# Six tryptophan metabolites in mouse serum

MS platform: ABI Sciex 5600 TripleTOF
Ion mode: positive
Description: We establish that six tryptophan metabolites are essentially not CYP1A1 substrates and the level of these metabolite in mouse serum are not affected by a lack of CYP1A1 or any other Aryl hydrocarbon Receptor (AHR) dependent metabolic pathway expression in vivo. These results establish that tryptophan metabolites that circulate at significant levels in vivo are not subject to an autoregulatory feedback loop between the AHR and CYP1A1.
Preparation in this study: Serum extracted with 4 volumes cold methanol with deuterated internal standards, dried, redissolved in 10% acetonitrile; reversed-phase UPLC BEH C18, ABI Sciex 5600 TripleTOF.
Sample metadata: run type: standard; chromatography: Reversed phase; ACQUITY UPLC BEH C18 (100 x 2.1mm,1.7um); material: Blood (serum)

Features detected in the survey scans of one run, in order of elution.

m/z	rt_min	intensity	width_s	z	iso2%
393.295	3.92	1.9e2	21	-	-
341.094	3.92	1.5e2	36	-	-
336.130	3.92	8.8e1	21	-	-
172.956	3.92	8.3e1	31	-	-
52.006	3.92	5.2e1	19	-	-
216.026	3.96	9.4e1	14	-	-
414.269	3.96	5.9e1	19	-	-
299.148	4.00	1.9e2	17	-	-
489.305	4.00	1.2e2	26	-	-
228.085	4.00	8.9e1	12	-	-
136.112	4.00	7.4e1	31	-	-
214.113	4.00	7.4e1	40	-	-
134.080	4.00	7.1e1	19	-	-
89.506	4.00	5.4e1	14	-	-
355.069	4.00	5.4e1	14	-	-
90.506	4.00	4.8e1	19	-	-
109.099	4.00	4.1e1	21	-	-
335.125	4.04	4.7e2	26	1	-
373.219	4.04	4.2e2	17	-	-
329.192	4.04	3.7e2	12	-	-
81.937	4.04	2.0e2	29	-	-
417.243	4.04	1.9e2	29	-	-
209.933	4.04	1.8e2	31	-	-
358.200	4.04	1.8e2	29	-	-
272.155	4.04	1.4e2	12	-	-
429.238	4.04	1.2e2	19	-	-
295.089	4.04	1.2e2	14	-	-
182.983	4.04	1.2e2	17	-	-
195.098	4.04	9.7e1	26	-	-
123.042	4.04	9.0e1	14	-	-
225.109	4.04	8.7e1	19	-	-
99.980	4.04	8.7e1	29	-	-
70.012	4.04	8.2e1	17	-	-
139.985	4.04	7.8e1	14	-	-
114.091	4.04	7.4e1	12	-	-
533.329	4.08	3.7e2	26	-	-
161.011	4.08	2.3e2	17	-	-
83.940	4.08	2.3e2	10	-	-
145.952	4.08	2.3e2	10	-	-
241.880	4.08	2.0e2	10	-	-
271.115	4.08	1.6e2	12	-	-
249.183	4.08	1.6e2	12	-	-
91.052	4.08	1.5e2	29	-	-
171.099	4.08	1.4e2	17	-	-
210.933	4.08	1.4e2	7	-	-
119.088	4.08	1.1e2	12	-	-
184.923	4.08	9.2e1	14	-	-
275.161	4.08	9.2e1	14	-	-
139.111	4.08	8.7e1	29	-	-
295.851	4.08	8.4e1	12	-	-
261.130	4.12	4.4e2	17	-	-
293.195	4.20	1.4e2	31	-	-
75.043	4.20	6.6e1	21	-	-
99.969	4.24	2.3e2	17	-	-
212.032	4.28	9.8e2	10	-	-
194.073	4.28	5.3e2	7	-	-
100.956	4.28	3.2e2	14	-	-
409.283	4.28	1.5e2	38	-	-
96.960	4.32	6.9e2	83	-	-
315.177	4.32	5.7e2	19	-	-
331.210	4.32	4.3e2	21	-	-
142.963	4.32	3.9e2	17	-	-
56.012	4.32	3.6e2	36	-	-
116.048	4.32	2.5e2	7	-	-
172.977	4.32	1.9e2	17	-	-
117.958	4.32	1.6e2	17	-	-
181.083	4.32	1.5e2	31	-	-
185.924	4.32	9.8e1	124	-	-
387.238	4.36	4.6e2	21	-	-
392.286	4.36	4.4e2	14	-	-
234.013	4.36	3.4e2	10	-	-
505.334	4.36	2.3e2	12	-	-
101.058	4.36	1.8e2	14	-	-
140.994	4.36	1.8e2	21	-	-
84.994	4.36	1.5e2	21	-	-
384.308	4.36	1.4e2	24	-	-
341.090	4.40	1.4e2	17	-	-
234.098	4.40	8.2e1	33	-	-
467.321	4.44	1.6e2	12	-	-
447.286	4.44	1.6e2	12	-	-
303.884	4.44	1.4e2	48	-	-
245.098	4.44	1.3e2	21	-	-
304.893	4.44	1.2e2	21	-	-
274.172	4.44	1.0e2	24	-	-
327.181	4.44	5.7e1	14	-	-
185.114	4.48	4.8e2	10	-	-
75.043	4.48	4.0e1	52	-	-
55.008	4.52	2.7e2	83	-	-
297.082	4.52	6.8e1	17	-	-
135.946	4.56	4.6e1	33	-	-
207.062	4.60	2.4e2	24	-	-
225.110	4.60	1.3e2	19	-	-
294.863	4.60	9.8e1	57	-	-
214.113	4.60	8.9e1	19	-	-
98.983	4.60	7.6e1	17	-	-
272.877	4.60	6.3e1	29	-	-
155.002	4.60	6.2e1	33	-	-
363.074	4.60	5.4e1	14	-	-
373.220	4.63	3.5e2	14	-	-
223.987	4.63	1.9e2	31	-	-
